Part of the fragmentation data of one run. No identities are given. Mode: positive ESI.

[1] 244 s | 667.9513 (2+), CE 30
184.170;10000 1151.729;9321 385.268;8915 202.108;8539 476.316;6969
868.548;6493 334.728;6122 517.858;5770 375.768;5359 1152.735;4901
517.356;4844 285.183;4626 617.902;4539 467.350;4438 568.357;4314
667.950;4279 750.536;4089 485.286;4084 284.187;4017 140.156;3836
305.317;3606 186.114;3531

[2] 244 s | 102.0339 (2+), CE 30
79.018;10000 70.013;4265 88.023;2061 90.526;2007 56.965;1954
67.510;1256 58.505;983 81.521;701 61.007;673 76.515;451
59.061;443 102.034;371 99.531;367 79.520;353

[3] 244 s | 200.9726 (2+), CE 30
92.057;10000 91.054;5239 93.061;4358 114.972;2009 96.268;1438
75.484;1360 71.027;1356 81.034;1353 145.051;1326 136.038;1238

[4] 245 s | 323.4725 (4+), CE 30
202.107;10000 171.126;3530 258.170;2163 193.139;2052 184.133;1700
285.184;1676 334.730;1648 1017.340;1464 284.186;1366 911.094;1305
451.365;1279 510.319;1183 668.157;1122

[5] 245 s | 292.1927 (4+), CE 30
202.107;10000 123.117;8354 143.095;6997 716.744;6050 193.139;5845
472.197;5088 293.753;4993 562.444;4771 184.189;4656 125.107;4644

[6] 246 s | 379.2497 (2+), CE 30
89.060;10000 133.086;4436 102.068;3091 493.740;1963 156.427;1804
131.906;1705 132.424;1602

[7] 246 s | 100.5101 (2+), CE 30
59.060;10000 79.018;4309 60.045;1584 67.510;1554 81.521;1099
70.013;1086 83.012;1078 55.054;1008 93.457;928

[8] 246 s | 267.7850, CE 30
202.108;10000 193.140;5786 143.095;4614 145.050;2207 245.151;1714
218.527;1389

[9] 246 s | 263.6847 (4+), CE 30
123.117;10000 202.108;7593 302.196;6689 193.140;5933 143.094;4204
145.050;3271 111.854;3079 222.310;2700 130.096;2646 293.195;2546
126.481;2448 112.143;2190

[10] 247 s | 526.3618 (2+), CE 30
123.117;10000 334.729;9263 202.107;9092 485.285;8647 868.561;7485
376.273;7002 375.769;6064 184.170;5972 284.188;5581 385.269;5493
320.510;5098 325.726;4937 113.910;4905 395.424;4629 179.809;4368
221.819;4167 130.860;4121

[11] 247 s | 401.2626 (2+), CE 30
89.060;10000 133.086;6299 102.068;2500 202.108;2373 177.113;2172
124.081;1875 104.240;1868 447.071;1824 99.630;1819 152.269;1792
403.818;1763

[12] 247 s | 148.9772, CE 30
121.029;10000 126.972;5185

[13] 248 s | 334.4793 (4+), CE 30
202.108;10000 193.139;5278 143.094;3975 302.197;3594 284.684;2847
284.186;2264 245.149;2191 184.134;1965 345.241;1698 285.184;1489
485.287;1483 193.641;1423 145.049;1188 585.371;1187 324.215;1163
227.140;1059 203.111;751 234.178;734 434.784;698 384.737;679
143.596;677 685.391;658

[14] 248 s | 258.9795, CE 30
202.108;10000 143.094;3025 186.187;2581

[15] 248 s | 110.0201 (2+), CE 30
87.004;10000 77.999;4661 98.512;4651 89.507;4460 110.020;2952
113.964;2480 131.974;1511 88.004;826 99.512;662 154.990;659
87.505;559 99.014;409 86.007;401 90.008;340 118.528;308

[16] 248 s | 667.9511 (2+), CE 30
202.108;10000 868.554;6538 385.271;5781 184.171;5518 375.767;5132
476.319;4749 1151.737;4514 284.189;4087 376.273;3677 667.950;3625
517.355;3062 1152.717;2886 439.281;2825 386.277;2720 367.263;2617
150.844;2605 169.719;2585 325.721;2539 171.359;2534 494.926;2478
200.689;2262

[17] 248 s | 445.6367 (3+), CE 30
202.108;10000 585.378;6050 485.284;5640 334.728;4900 284.185;4204
245.150;2888 284.685;2729 184.132;2505 486.284;2482 285.187;2323
586.384;2299 511.959;2147 225.944;2126 229.600;2037

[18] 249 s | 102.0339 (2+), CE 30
79.018;10000 70.013;4158 88.023;2251 90.526;2180 56.965;1974
67.510;1359 58.505;997 81.521;783 61.007;626 59.060;571
99.531;562 102.034;378 79.520;311

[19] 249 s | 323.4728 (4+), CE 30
202.107;10000 143.095;4426 171.126;4001 193.139;2625 1234.003;1759
485.284;1479 382.731;1390 142.509;1381 693.209;1367 345.369;1348

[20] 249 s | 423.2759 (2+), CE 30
89.060;10000 133.086;5635 553.924;1663 99.957;1632 296.233;1476

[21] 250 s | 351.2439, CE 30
102.092;10000 123.117;9507 202.109;8809 81.070;5371 284.186;3872
318.018;3481

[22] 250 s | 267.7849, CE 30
202.108;10000 143.094;7231 193.139;4834 193.642;2104 145.050;2065
184.134;2048 243.145;1851 253.803;1495

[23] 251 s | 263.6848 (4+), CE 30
123.117;10000 202.108;9824 143.095;5503 302.197;5000 193.140;4482
381.083;3469 145.050;3442 979.120;3313 122.222;3198 160.901;3127
285.845;3022 282.419;2957 234.180;2947

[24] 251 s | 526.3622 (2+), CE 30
375.768;10000 334.728;8643 476.320;7739 485.284;6538 184.171;6460
869.559;6206 284.188;5576 123.117;5518 390.480;5249 167.934;5107
801.945;4780 118.342;4153

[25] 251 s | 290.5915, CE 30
202.108;10000 187.928;3638 214.064;3525 198.006;3013

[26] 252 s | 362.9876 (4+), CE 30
202.108;10000 216.123;5171 285.186;4570 334.730;4194 1003.284;4143
952.472;3936 193.138;3918 1021.904;3887 284.187;3564 161.327;3479
223.261;3293

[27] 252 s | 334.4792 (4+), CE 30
202.108;10000 193.139;6660 143.094;4194 302.197;3059 284.684;2556
284.186;1825 184.134;1667 193.641;1643 285.185;1632 345.237;1619
245.150;1534 485.289;1509 324.219;1201 145.050;1159 585.377;1102
227.141;731 384.736;720 234.178;701 317.882;695 162.077;687
143.597;679 203.111;613

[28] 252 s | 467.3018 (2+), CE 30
133.086;10000 299.168;3545 708.709;3013 890.138;2996 102.068;2920
296.544;2700 385.953;2595 177.639;2556 229.229;2458 154.572;2457

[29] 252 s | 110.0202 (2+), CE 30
87.004;10000 98.512;4966 89.507;4937 77.999;4583 110.020;3389
113.964;2607 131.974;1621 154.990;800 99.512;795 88.004;783
87.505;551 99.013;442 118.528;389 90.008;362 68.993;346
86.007;332

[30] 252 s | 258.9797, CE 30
143.095;10000 202.108;7065 171.126;5615 193.139;4819 238.064;4412

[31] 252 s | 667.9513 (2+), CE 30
184.170;10000 517.355;5068 284.187;5054 202.108;4990 476.318;4683
375.768;4556 385.272;4246 567.366;4114 1151.740;4109 667.951;3992
868.561;3943 166.160;3303 476.823;3210 517.857;3035 1152.733;3020
376.272;3003 485.290;2554 768.464;2396 302.197;2393 368.634;2147
334.729;2102 1153.749;2095

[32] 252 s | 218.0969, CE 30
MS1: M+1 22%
218.097;10000 64.028;381 215.263;379 120.119;316

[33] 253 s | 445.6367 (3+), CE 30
334.729;10000 202.108;9365 585.376;5532 485.287;4939 284.684;3528
335.231;2620 1099.829;2183 583.408;2094 268.118;2010 157.613;1997
234.680;1982 140.561;1904

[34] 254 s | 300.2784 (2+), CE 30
140.144;10000 460.413;7134 263.734;2676 486.428;2644 461.418;1921
321.276;1584 123.117;1499 348.289;1201 300.277;1197 347.293;1160
264.236;1088 487.431;853 202.108;844 141.147;834 207.672;717
81.070;699 84.081;542 374.305;528 124.120;478 171.126;475
102.091;461 253.880;437

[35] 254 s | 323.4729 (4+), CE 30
202.108;10000 143.095;3943 171.127;2812 334.729;2458 284.184;1927
184.134;1912 193.140;1912 264.231;1733 140.559;1725 164.970;1670
800.288;1656 166.781;1620

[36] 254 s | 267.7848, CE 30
202.108;10000 193.139;6597 143.095;4143 145.050;3506 193.642;1984
227.139;1849 195.019;1793 152.860;1542

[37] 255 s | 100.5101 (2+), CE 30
59.060;10000 79.018;2323 88.023;1327 70.013;1080 56.049;1011
135.230;823 60.045;800 51.354;771 49.466;635

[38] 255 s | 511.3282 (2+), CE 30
133.087;10000 138.761;5464 107.457;5391 335.292;5205 772.644;4990
246.373;4817 111.578;4768 496.065;4568

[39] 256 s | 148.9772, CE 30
121.029;10000 126.972;5921 108.045;1598

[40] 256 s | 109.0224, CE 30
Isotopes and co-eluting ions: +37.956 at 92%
87.004;10000 77.999;3347 42.034;1641 86.006;999 96.009;482

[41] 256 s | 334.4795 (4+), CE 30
202.108;10000 193.139;6025 143.095;3372 284.683;2554 302.195;2240
284.186;2008 285.187;1923 184.133;1633 345.239;1571 245.150;1465
193.641;1271 585.378;1185 485.289;1172 324.219;1129 317.882;1095
145.050;1082 203.111;1030 184.634;934 143.595;668 384.735;651
318.214;630 685.383;598

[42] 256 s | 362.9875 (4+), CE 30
202.108;10000 1133.831;5552 458.739;5444 735.953;4924 285.185;4802
243.701;4729 688.208;4724

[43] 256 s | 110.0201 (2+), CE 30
87.004;10000 89.507;5649 98.512;5430 110.020;4866 77.999;4585
113.964;2725 131.974;1569 154.990;950 99.512;903 88.004;809
87.505;567 118.528;510 99.014;451 90.008;413 68.993;393
86.007;376 98.014;307

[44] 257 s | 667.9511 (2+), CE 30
375.769;10000 184.170;8521 202.108;8369 476.313;7017 485.288;5991
567.353;5200 333.384;4966 285.184;4812 149.333;4526

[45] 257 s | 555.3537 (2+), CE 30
133.086;10000 228.286;5552 1021.606;4773 276.002;4578 210.578;4324
149.941;4116 146.450;3647

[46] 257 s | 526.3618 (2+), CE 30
868.533;10000 376.272;7671 476.309;7598 159.134;6343

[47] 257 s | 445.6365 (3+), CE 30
202.108;10000 585.377;9248 334.729;8809 234.178;6504 485.290;4866
284.188;3672 740.715;3389 285.189;3362

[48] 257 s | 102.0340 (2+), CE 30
79.018;10000 70.013;3354 88.023;2389 90.526;2192 56.965;1786
67.510;1025 59.060;884 81.521;736 58.505;687 99.531;545
85.028;431 79.520;385 60.045;327

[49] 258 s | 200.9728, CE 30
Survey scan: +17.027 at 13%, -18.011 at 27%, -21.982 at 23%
114.972;10000 155.973;5000 50.046;4702

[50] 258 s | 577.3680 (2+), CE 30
133.087;10000 736.237;7358 216.490;6763

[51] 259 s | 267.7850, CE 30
202.108;10000 143.095;4927 193.140;3240 238.285;2300

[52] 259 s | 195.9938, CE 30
153.077;10000 131.951;3193 149.962;1953 168.030;1932 92.966;1674
99.950;1423 126.972;1423

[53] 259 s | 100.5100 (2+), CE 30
59.061;10000 79.018;2020 60.045;1075 48.994;660 90.526;619
151.561;605 197.688;604 135.159;573 53.135;542

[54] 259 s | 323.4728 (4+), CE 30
202.108;10000 182.892;3699 206.880;3357 143.019;3284

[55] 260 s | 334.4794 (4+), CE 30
202.108;10000 288.031;9634 193.139;8877 284.684;4050 408.655;3657
147.688;3560

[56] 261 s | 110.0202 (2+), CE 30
87.004;10000 98.512;5044 89.507;4985 77.999;4172 110.020;3921
113.964;2549 131.974;1499 99.512;889 154.990;847 88.004;773
87.505;513 99.014;412 118.528;368 86.007;336 90.008;323
68.993;322

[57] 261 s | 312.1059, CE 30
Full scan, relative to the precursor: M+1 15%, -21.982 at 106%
312.106;10000 306.855;2561 132.928;2410

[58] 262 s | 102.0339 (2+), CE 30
79.018;10000 70.013;4971 88.023;2417 56.965;2249 90.526;2229
59.060;1259 67.510;1208 58.505;876 81.521;790 61.007;737
85.029;478 99.531;474 102.034;396 79.520;362 76.515;358
60.045;327

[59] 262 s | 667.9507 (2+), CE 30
517.355;10000 517.863;7646 202.108;7124 768.453;6431 548.905;6143
278.558;6118 375.771;6108 217.111;5815

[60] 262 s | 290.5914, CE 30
182.045;10000 168.029;6216 196.061;2382 123.118;1989 202.108;1339
160.123;970 226.072;907 135.018;906 150.018;901 74.941;875
192.896;853 209.914;836 95.855;824 184.135;768 146.176;726

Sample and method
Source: Staphylococcus xylosus
Acquired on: Thermo Orbitrap Exploris 120
Strain: isolate E63
Method: positive ion mode
Group: psychrophile
Material: sterilized milk culture
Treatment: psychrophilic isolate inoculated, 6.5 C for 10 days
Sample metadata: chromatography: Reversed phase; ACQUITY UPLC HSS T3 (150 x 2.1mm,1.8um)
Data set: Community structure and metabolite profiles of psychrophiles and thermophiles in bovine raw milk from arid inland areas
